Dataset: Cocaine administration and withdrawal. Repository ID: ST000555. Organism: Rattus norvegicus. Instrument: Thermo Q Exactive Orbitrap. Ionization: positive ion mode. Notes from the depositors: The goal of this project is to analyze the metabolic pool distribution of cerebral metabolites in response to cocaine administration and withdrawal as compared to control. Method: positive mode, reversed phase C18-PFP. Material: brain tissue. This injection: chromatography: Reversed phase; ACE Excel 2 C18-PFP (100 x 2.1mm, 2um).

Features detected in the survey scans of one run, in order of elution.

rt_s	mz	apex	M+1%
77	91.1	4.7e5	-
77	107.2	3.1e5	7
77	221.1	1.8e5	-
77	391.0	1.7e5	20
78	332.1	1.7e5	17
78	225.1	3.5e6	11
78	130.1	7.0e5	-
78	348.1	6.3e5	14
78	241.2	2.7e5	16
78	353.6	2.6e5	19
78	162.0	1.7e5	-
79	147.0	1.8e5	-
80	233.2	3.4e5	14
80	374.1	2.0e5	-
80	429.8	1.2e6	13
80	488.6	7.7e5	17
81	186.1	6.2e6	10
81	374.9	2.5e5	22
81	429.1	2.3e5	-
81	673.6	2.1e5	-
81	190.1	2.1e5	12
81	430.9	1.8e5	22
81	245.1	1.3e6	12
81	182.1	4.4e5	11
82	326.2	1.8e5	21
82	118.2	5.5e5	-
83	196.1	7.0e5	11
84	238.1	1.0e6	12
84	119.1	8.5e5	6
84	136.1	3.9e5	11
84	245.2	2.5e5	-
84	150.9	2.0e5	-
84	181.1	2.4e5	-
84	386.0	2.9e5	19
85	164.2	1.7e5	14
85	260.2	2.4e5	20
85	102.2	2.4e5	-
86	135.1	2.9e5	-
86	152.1	2.7e5	-
86	175.2	1.6e5	-
